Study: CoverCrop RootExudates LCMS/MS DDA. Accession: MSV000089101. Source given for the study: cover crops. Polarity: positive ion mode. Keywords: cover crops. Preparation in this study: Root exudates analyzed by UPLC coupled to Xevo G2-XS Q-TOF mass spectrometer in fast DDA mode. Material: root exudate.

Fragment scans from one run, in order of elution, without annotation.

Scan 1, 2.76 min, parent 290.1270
strong (>30%): 111.0456 128.0714 172.0626 254.1391 272.1471 272.1612
medium (5-30%): 96.0444 161.0479 173.0671 226.0574

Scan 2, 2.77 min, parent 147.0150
strong (>30%): 65.0427 91.0539 91.0626
medium (5-30%): 65.0380 92.0568 101.0382 101.0483 105.0601 118.0472 130.0329

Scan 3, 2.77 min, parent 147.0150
strong (>30%): 91.0549
medium (5-30%): 91.0623 92.0510 92.0601 101.0391 104.0536 105.0585 119.0570 129.0524 131.0796

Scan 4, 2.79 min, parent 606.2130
strong (>30%): 472.1565
medium (5-30%): 352.0777 417.6709 454.1424 473.1508 528.2780
weak (<5%): 135.0772 163.0607 292.0920 547.1424

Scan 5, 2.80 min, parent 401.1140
strong (>30%): 239.0928 240.0965
medium (5-30%): 147.1184 151.0730 173.0560 182.0387 185.1166 256.0734 259.0723 339.1508

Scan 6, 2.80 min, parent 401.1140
strong (>30%): 127.1034 152.0725 182.0891 239.0882 259.0710 282.0833
medium (5-30%): 166.0957 172.0733 184.1341 282.0969

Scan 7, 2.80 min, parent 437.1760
strong (>30%): 115.0535 154.0509 181.0550 183.1091 207.0085 251.1897 277.1638 286.1052 312.1267 377.1584

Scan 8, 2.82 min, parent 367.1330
strong (>30%): 281.1504
medium (5-30%): 120.0865 126.0592 147.0691 147.0922 153.0719 263.1425 266.0861 278.1274 350.1514

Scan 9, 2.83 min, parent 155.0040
strong (>30%): 81.0342 137.0230 137.0317
medium (5-30%): 68.0565 72.9386 109.0244 115.0635 127.0544 128.0632 138.0275

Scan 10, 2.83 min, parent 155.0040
strong (>30%): 81.0338 137.0215
medium (5-30%): 72.9428 109.0331 111.0433 128.0600 137.0339 138.0259 138.0337
weak (<5%): 102.0473

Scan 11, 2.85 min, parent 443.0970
strong (>30%): 233.0756 277.0993
medium (5-30%): 145.0168 152.0422 172.0706 273.1086 274.0851 292.0899 310.1104 366.1730

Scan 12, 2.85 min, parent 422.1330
strong (>30%): 112.0419 155.0478 172.0736 173.0774 215.0835 232.1022
medium (5-30%): 84.0482 154.0606 173.0531 173.0648

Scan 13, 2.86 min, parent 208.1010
strong (>30%): 84.9617 108.0448
medium (5-30%): 107.0837 109.0454 109.0548 119.0959 121.0229 121.0959 126.0589 148.0778

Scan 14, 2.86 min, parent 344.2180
strong (>30%): 100.1125 114.0862 114.0929 181.0903 213.2005 214.1442 214.1564 308.2282 326.2565 327.2300

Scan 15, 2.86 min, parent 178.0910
strong (>30%): 96.0421 96.0489
medium (5-30%): 81.0460 89.0432 95.0767 96.9638 97.0437 97.0557 148.0758 151.0633

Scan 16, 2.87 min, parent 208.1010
strong (>30%): 84.9612 108.0405 108.0485
medium (5-30%): 83.0933 84.9668 91.0584 121.0886 162.0555 162.1253 162.1322

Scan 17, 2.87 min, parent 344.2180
strong (>30%): 101.0914 135.0470 200.1267 203.0853 213.1600 213.1986 214.1402 271.1524 326.0680 326.2502

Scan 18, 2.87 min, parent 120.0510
strong (>30%): 77.0407 91.0570 103.0524 103.0597
medium (5-30%): 78.0428 91.0499 102.0420 104.0609 118.0639 118.0726

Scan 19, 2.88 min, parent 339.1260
strong (>30%): 135.0802 173.0558
medium (5-30%): 85.0388 85.0461 100.1147 107.0494 155.0423 155.0532 205.0834 230.0904

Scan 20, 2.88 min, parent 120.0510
strong (>30%): 77.0379 91.0611 103.0546
medium (5-30%): 77.0455 91.0520 92.0561 92.0605 93.0720 102.0402 118.0632

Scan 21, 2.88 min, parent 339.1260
strong (>30%): 135.0783 155.0446 173.0553 205.0802
medium (5-30%): 72.0830 85.0465 96.0465 110.0603 136.0826 205.0933

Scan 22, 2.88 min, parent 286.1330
strong (>30%): 114.1008 126.0554 160.9923 161.0021 197.0702
medium (5-30%): 117.0042 121.0297 168.0737 210.0814 223.0859

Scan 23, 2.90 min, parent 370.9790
strong (>30%): 114.0926 114.0976
medium (5-30%): 85.0315 153.0599 160.9957 224.1260 227.1686 227.1810 242.1772 368.7044

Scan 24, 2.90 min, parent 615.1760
strong (>30%): 179.0460 215.0828 237.0544 453.1385
medium (5-30%): 160.0628 202.0897 437.1581 453.1587 453.1869 454.1386

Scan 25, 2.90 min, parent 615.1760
strong (>30%): 179.0446 453.1425
medium (5-30%): 215.0802 258.1395 307.9615 365.8805 380.1181 380.1310 580.1560 587.5772

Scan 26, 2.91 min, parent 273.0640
strong (>30%): 107.0513 112.1126 119.0593 120.0802 126.0090 155.0488 157.0860 169.0421 214.0587 215.0557

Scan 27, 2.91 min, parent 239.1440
strong (>30%): 109.0758 121.0769 139.0893 157.0991
medium (5-30%): 95.0590 107.0628 108.0693 112.1127 139.0973 166.0834

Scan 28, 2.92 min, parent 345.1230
strong (>30%): 148.9724 155.1102 189.0957 191.0780 192.8955 204.1242 208.1282 217.1152 299.1447 328.0902

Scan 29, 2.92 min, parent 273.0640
strong (>30%): 107.0530 156.0488 169.0461 172.0623 172.1481 173.0262 212.0141 215.0501 215.0909 231.1473

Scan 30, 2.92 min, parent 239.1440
strong (>30%): 121.0754 139.0866 157.0982
medium (5-30%): 95.0599 109.0767 111.0555 119.0606 139.0944 140.0942 193.9986

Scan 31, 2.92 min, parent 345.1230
strong (>30%): 83.0546 86.0971 127.0789 129.1048 182.1623 231.0538 243.0776 246.0892 258.1089 285.1356

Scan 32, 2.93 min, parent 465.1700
strong (>30%): 172.0707 201.1359 237.0317 247.1444 286.1719 373.1016 375.1628 382.7020 447.2194 448.2020

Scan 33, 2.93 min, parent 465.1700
strong (>30%): 209.0831 264.0750 286.0904 336.2067 386.1469 405.2608 407.1087 447.1278 448.2102 465.1633

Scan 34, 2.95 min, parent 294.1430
strong (>30%): 116.0642 131.0501 146.0612 146.0954 194.0528 194.0932 235.9461 248.0970 249.0925 261.0968

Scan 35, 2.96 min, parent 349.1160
strong (>30%): 145.0650 261.1334
medium (5-30%): 147.0998 191.0731 207.0762 243.1112 258.0745 261.1481 262.1414 349.1190

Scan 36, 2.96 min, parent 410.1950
strong (>30%): 130.0470 147.0780 280.1050 292.0381 301.0526 330.2350 366.1447 392.2156 393.1502 410.1945

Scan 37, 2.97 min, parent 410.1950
strong (>30%): 181.1010 212.0685 229.1205 254.1402 280.1570 320.0968 366.1593 393.2040 393.2479 410.1950

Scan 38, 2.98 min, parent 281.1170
strong (>30%): 137.0302 147.0453 147.0921 148.0497 171.0097 181.0184 188.1254 189.1096 195.0435 195.0640

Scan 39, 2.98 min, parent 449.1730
strong (>30%): 211.1271 214.0151 231.1041 280.0893 284.0838 287.0995 303.1317 324.1366 328.2610 336.1533

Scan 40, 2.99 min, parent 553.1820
strong (>30%): 391.1507 391.1685 392.1597
medium (5-30%): 122.0281 176.0756 188.0762 200.0730 201.0810 204.0919 317.1209

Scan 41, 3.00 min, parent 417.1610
strong (>30%): 112.0448 155.0415 215.1119 255.0596 267.1606 282.0856 297.0592 297.0847 333.0896 340.1475

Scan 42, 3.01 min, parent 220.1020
strong (>30%): 92.0495 138.0543
medium (5-30%): 83.0876 94.0687 132.9394 139.0610 146.1005 159.0841 175.1471
weak (<5%): 122.0239

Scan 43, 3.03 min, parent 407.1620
strong (>30%): 155.0434 162.0234 237.0836 257.0967 263.1386 297.1482 307.1373 333.1916 362.0826 362.1948

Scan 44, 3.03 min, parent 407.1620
strong (>30%): 263.1358 288.1179
medium (5-30%): 111.0497 156.0498 160.0772 199.1296 264.1270 321.0908 339.1176 344.1669

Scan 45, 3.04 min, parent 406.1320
strong (>30%): 100.1182 155.0453 173.0538 173.0926 188.1079 189.0914 217.0906
medium (5-30%): 234.1143 312.0855 346.2195

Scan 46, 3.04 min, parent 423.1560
strong (>30%): 86.0961 182.0845 233.0343 270.1086 274.1007 299.1057 338.1082 370.0849 380.1903 406.2202

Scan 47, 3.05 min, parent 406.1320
strong (>30%): 135.0818 155.0452 165.1145 173.0508 173.0573 173.1027 188.1095 217.0840 388.1767
medium (5-30%): 189.0933

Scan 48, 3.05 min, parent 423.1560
strong (>30%): 120.0819 216.0332 233.1638 252.1465 261.1421 319.1696 377.1614 377.1768 387.2053 406.2574

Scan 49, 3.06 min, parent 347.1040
strong (>30%): 100.1175 108.0483 163.1115 188.0679 212.1439 221.0489 248.0840 264.1469 312.1845 330.1003

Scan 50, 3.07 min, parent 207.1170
strong (>30%): 84.9591
medium (5-30%): 84.9667 107.0500 108.0547 109.0417 119.0916 125.0714 129.0656 132.0842 133.0659

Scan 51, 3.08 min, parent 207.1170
strong (>30%): 84.9616
medium (5-30%): 91.0556 96.0815 108.0442 120.0821 125.0712 137.1065 157.0254 162.1390 195.1205

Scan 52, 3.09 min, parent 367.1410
strong (>30%): 147.0899 189.0463 233.0736 277.0954 281.1496 281.1651 286.1194 321.1215 350.1415
medium (5-30%): 203.0482

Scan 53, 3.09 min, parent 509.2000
strong (>30%): 104.1083 184.0794 239.0849 269.0976 282.1376 296.1078 342.1125 420.2263 449.2436 491.2278

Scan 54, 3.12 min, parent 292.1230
strong (>30%): 210.0780
medium (5-30%): 155.0497 162.0642 164.0714 193.0879 211.0747 220.0801 228.1483 230.0193 245.1597

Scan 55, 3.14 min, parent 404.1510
strong (>30%): 270.1079 270.1214
medium (5-30%): 126.0540 132.0655 166.1293 208.0831 221.0805 286.0761 304.0879 326.1701

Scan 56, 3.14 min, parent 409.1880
strong (>30%): 130.1573 189.0703 207.0923 237.1209 255.0438 264.0373 266.1781 307.1365 364.0901 392.1702

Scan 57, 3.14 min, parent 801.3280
strong (>30%): 801.3277
medium (5-30%): 783.3312
weak (<5%): 175.0400 247.1637 342.0974 546.0834 603.1777 684.3797 742.8976 783.3666

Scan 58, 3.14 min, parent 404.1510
strong (>30%): 270.1101
medium (5-30%): 137.0673 137.0727 194.1247 211.0475 244.1119 257.0586 261.1016 361.1104 386.1129

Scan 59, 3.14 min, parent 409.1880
strong (>30%): 151.1165 167.0405 172.0733 196.0679 231.0148 258.1200 264.0470 306.1141 348.1906 349.1900

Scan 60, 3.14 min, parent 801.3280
strong (>30%): 801.3165
medium (5-30%): 487.1793 592.2740 670.2251 676.1911 725.8204 758.2622 781.3266 783.2924 784.3327
